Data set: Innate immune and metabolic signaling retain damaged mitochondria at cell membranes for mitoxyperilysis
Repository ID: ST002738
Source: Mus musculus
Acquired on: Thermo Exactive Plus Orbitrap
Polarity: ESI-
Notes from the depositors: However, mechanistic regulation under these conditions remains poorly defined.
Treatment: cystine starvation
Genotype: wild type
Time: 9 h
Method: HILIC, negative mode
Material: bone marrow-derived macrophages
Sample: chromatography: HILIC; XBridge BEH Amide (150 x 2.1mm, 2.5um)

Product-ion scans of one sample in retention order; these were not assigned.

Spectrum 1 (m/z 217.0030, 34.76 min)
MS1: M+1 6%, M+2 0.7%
59.013:100 174.993:45 217.003:8

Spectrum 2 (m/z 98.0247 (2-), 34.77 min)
51.405:1 56.887:1 64.532:1 65.397:1 70.029:1 72.883:1 75.204:1 77.378:1 78.400:1 83.044:1 84.168:1 88.822:1 90.920:1 93.773:1 98.025:100 109.624:1

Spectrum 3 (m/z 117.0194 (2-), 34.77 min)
59.013:3 73.029:100 99.009:9 117.019:24

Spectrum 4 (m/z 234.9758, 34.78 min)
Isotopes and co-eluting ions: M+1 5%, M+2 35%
59.013:100 131.973:8 175.963:7

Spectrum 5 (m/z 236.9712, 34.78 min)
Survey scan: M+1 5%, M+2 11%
59.013:100 78.959:5 133.968:10 176.971:6 177.958:8 194.982:43

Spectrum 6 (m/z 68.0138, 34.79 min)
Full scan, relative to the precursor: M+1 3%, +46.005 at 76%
50.003:58 65.998:3 68.014:100

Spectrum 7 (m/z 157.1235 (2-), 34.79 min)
52.842:1 53.806:1 59.013:7 62.001:1 75.008:11 80.570:1 97.066:9 97.181:2 108.868:2 113.097:7 114.292:1 114.989:3 139.076:7 149.542:2 157.124:100

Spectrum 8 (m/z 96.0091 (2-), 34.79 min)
52.019:43 57.699:7 66.346:8 68.014:11 69.285:8 77.969:21 80.451:9 85.163:9 91.133:8 96.009:100 100.058:10

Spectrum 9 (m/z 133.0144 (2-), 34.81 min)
59.013:5 71.013:50 72.993:11 75.008:3 89.024:7 115.004:100 133.014:48

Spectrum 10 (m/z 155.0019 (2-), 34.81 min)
53.312:35 54.417:36 56.704:40 59.013:100 62.570:38 74.585:39 75.032:49 97.553:59 103.402:44 107.554:45 111.082:58 115.357:46 127.593:48 136.346:49 136.763:43 138.752:45 157.360:43 161.674:44 163.265:45 172.958:86

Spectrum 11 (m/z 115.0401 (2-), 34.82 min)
59.013:14 71.013:14 71.050:100 73.040:3 97.030:17 115.040:55

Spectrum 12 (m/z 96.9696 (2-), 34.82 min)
78.959:100 96.970:25

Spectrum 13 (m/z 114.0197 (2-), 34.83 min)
50.848:4 51.544:4 52.014:4 52.019:9 53.427:5 53.587:3 57.781:3 58.433:4 58.516:4 64.262:4 67.966:4 68.545:4 72.009:10 72.993:24 84.024:4 96.009:100 96.557:4 101.945:5 114.020:39 125.462:5

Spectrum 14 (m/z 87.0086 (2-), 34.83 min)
50.799:9 53.519:8 54.780:9 55.663:9 71.079:10 74.154:10 76.786:10 81.245:11 87.009:100 96.386:10

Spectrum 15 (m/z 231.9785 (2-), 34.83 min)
59.013:100 187.989:7

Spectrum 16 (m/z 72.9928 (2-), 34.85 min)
53.754:1 60.802:1 67.081:1 72.993:100 75.774:1 82.740:1 89.190:1

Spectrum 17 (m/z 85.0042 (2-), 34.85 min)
52.066:1 54.714:1 56.415:1 57.993:12 59.400:1 61.626:1 65.313:1 66.926:1 74.218:1 80.088:1 85.004:100 90.501:1 94.054:2

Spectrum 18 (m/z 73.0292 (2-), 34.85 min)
50.951:1 56.572:1 57.730:1 58.201:1 59.034:1 67.274:1 71.525:1 73.029:100 81.425:1

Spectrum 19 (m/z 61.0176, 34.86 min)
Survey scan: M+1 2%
60.988:8 60.993:3 61.018:100

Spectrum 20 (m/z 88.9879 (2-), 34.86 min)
50.746:4 51.122:5 56.863:5 59.013:100 60.553:5 60.993:36 71.013:6 71.607:5 71.901:5 74.463:6 77.204:5 80.267:5 87.009:8 88.988:35 91.632:13 92.642:5

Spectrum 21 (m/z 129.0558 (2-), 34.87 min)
51.642:4 51.936:4 53.362:3 55.752:4 56.977:4 57.034:37 57.669:4 59.013:59 75.049:5 77.832:4 83.050:8 85.029:19 85.066:28 87.958:4 90.724:4 91.632:5 91.830:4 108.086:4 110.096:4 111.045:36 111.701:4 129.056:100

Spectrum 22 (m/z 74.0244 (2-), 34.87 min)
52.014:3 53.879:4 53.916:3 57.993:43 58.005:8 62.059:3 63.683:3 67.547:3 70.596:3 74.024:100 85.787:3 91.371:3 94.970:4

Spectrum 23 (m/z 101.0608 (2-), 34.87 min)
54.516:2 57.034:29 59.577:2 62.266:2 68.998:10 74.303:2 88.972:2 89.351:2 101.061:100 104.341:2 106.603:2 107.032:2 107.079:2

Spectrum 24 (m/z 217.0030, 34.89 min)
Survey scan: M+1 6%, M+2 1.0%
59.013:100 174.993:45 217.003:9

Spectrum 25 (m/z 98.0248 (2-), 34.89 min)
52.339:1 59.244:1 64.079:1 70.553:1 72.914:1 76.074:1 80.151:1 83.137:1 84.400:1 91.632:1 98.025:100 100.509:1 117.469:1

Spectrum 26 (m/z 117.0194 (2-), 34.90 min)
73.029:100 99.009:9 117.019:26

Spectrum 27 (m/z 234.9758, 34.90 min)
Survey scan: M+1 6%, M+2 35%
59.013:100 131.973:11 175.963:8

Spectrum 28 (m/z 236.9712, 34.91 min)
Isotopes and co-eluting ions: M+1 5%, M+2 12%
59.013:100 78.959:6 133.968:11 176.971:6 177.958:6 194.982:34

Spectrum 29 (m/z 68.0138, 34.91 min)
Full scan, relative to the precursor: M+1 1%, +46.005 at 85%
50.003:61 65.998:4 68.014:100

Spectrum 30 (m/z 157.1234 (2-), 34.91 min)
52.668:1 59.013:7 61.765:1 63.916:1 72.465:1 75.008:8 76.156:1 84.562:1 84.644:1 90.567:1 97.066:8 105.865:1 113.061:2 113.097:9 114.989:5 118.455:1 119.080:1 132.205:1 139.077:7 157.123:100 161.863:1 171.684:1

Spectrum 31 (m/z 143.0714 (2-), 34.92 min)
50.047:6 52.201:6 57.034:16 59.013:44 60.877:7 61.274:7 69.715:6 71.050:28 73.029:13 74.158:6 76.858:6 83.050:25 87.009:9 94.238:7 97.066:12 99.045:16 99.082:40 114.664:6 123.375:7 125.061:39 135.402:6 143.071:100

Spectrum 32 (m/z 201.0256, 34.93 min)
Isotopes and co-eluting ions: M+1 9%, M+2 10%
59.013:100 125.097:10 157.036:9 159.015:3 201.026:6

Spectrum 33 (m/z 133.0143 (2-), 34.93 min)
59.013:4 71.013:47 72.993:10 76.970:3 89.024:8 115.004:100 133.014:45

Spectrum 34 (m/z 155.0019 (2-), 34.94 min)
54.640:38 57.488:38 59.013:69 59.161:40 72.993:57 85.029:44 87.034:43 89.799:41 91.194:41 91.633:41 95.050:51 96.759:43 101.342:41 111.045:41 111.082:85 115.910:40 123.380:39 126.788:48 131.038:49 134.773:37 147.210:41 172.958:100

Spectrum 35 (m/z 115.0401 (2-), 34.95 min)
59.013:19 71.013:19 71.050:100 73.040:3 97.030:14 115.040:46

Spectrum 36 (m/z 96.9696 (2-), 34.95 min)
78.959:100 96.970:21

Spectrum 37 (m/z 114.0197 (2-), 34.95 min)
53.335:6 54.568:6 69.695:6 71.296:6 72.009:25 72.993:28 83.341:6 85.410:6 85.609:7 95.772:7 96.009:100 100.248:5 112.281:6 114.020:40

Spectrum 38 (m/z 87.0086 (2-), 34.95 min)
51.186:12 58.088:13 58.432:13 66.896:12 67.324:14 70.224:12 81.871:13 83.365:13 83.921:12 84.425:12 87.009:100 88.862:12 96.928:14 101.271:16

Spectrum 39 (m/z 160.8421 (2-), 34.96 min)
50.193:1 51.926:1 54.571:1 56.178:1 57.657:2 58.165:1 58.997:2 59.013:2 60.062:2 71.813:2 91.968:2 98.993:2 119.748:2 123.271:2 130.345:2 133.434:2 145.874:2 160.842:100

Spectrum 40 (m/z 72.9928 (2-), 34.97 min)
54.241:1 59.745:1 63.722:1 67.640:1 67.659:1 72.993:100 84.018:1 87.490:1

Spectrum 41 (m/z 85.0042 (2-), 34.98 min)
51.211:1 51.675:1 55.420:1 57.993:12 60.843:1 75.665:1 85.004:100 91.051:1 98.852:1

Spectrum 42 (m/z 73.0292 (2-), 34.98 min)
51.864:1 54.550:1 63.790:1 73.029:100 76.899:1 83.308:1

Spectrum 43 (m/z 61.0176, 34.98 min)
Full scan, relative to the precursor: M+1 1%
60.988:8 60.993:4 61.018:100

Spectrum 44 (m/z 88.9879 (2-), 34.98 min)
52.498:5 52.957:5 54.998:6 56.280:4 56.973:4 59.013:100 60.993:52 62.491:4 69.060:4 82.734:6 88.988:44 90.911:5 91.632:13 91.635:10 106.445:6

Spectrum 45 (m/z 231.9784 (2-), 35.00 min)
59.013:100 187.989:10

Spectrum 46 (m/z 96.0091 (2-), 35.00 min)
52.019:27 57.721:6 63.126:7 63.748:6 66.148:7 68.014:15 70.271:6 71.433:6 77.922:7 77.969:50 80.451:6 87.362:7 89.830:7 92.462:7 94.012:6 96.009:100 109.631:6

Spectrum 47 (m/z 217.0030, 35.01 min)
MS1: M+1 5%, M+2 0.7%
59.013:100 174.993:44 217.003:8

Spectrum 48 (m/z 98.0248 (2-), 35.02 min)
50.883:1 58.686:1 61.650:1 91.633:1 92.290:1 98.025:100 103.982:1 107.708:1 107.888:1

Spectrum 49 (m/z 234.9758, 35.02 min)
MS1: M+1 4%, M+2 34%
59.013:100 131.973:8 175.963:6

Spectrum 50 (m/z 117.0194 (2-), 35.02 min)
73.029:100 99.009:9 117.019:25

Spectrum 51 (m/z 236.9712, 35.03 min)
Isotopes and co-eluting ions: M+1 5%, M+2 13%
59.013:100 78.959:4 133.968:7 176.971:4 177.958:10 194.982:32

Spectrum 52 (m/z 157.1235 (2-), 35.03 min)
59.013:6 75.008:5 85.066:2 93.499:1 94.758:2 97.066:7 100.829:1 106.728:1 111.082:1 113.061:7 113.097:8 114.989:3 116.229:1 122.811:2 132.054:1 136.597:1 139.077:8 141.888:1 157.124:100 163.032:1 163.246:1 171.260:2

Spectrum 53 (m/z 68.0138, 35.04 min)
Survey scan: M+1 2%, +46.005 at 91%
50.003:51 65.998:3 68.014:100

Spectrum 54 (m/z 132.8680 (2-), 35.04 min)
59.013:4 71.013:41 72.993:11 89.024:8 115.004:100 132.868:61

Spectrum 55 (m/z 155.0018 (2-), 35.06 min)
51.333:44 52.115:45 57.034:45 59.013:92 64.439:46 66.211:46 68.023:48 70.090:50 72.993:100 81.695:47 84.410:46 87.347:46 88.835:52 105.683:49 105.694:56 109.203:48 120.826:52 134.135:55 146.960:55 158.394:63 172.958:96 173.541:59

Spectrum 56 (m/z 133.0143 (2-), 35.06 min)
59.013:4 71.013:41 72.993:9 89.024:7 115.004:100 133.014:41

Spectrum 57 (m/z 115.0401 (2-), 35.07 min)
59.013:19 71.013:12 71.050:100 73.029:5 97.030:11 115.040:46

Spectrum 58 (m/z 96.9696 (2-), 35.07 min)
78.959:100 96.970:21

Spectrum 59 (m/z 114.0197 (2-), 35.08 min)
50.252:5 52.019:13 65.156:4 68.014:5 72.009:21 72.993:7 79.025:5 96.009:100 114.020:34 134.048:5

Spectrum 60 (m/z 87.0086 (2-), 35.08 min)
53.166:11 55.180:11 55.631:10 57.305:10 63.987:11 66.462:11 66.664:10 69.372:10 71.414:11 78.339:12 81.779:11 81.781:12 82.456:10 87.009:100 89.993:11 91.633:12 95.106:10

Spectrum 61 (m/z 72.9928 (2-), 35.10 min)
50.839:1 50.866:1 53.280:1 57.346:1 69.296:1 69.541:1 70.133:1 71.075:1 72.993:100 80.680:1 83.160:1 83.523:1 85.755:1 86.261:1 89.231:1

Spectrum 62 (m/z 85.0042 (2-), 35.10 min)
50.945:1 57.993:9 67.259:2 78.129:1 85.004:100 89.085:2 89.873:2 104.844:2

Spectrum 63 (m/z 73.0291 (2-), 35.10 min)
51.571:1 54.769:1 62.829:1 64.287:1 70.626:1 73.029:100 85.166:1
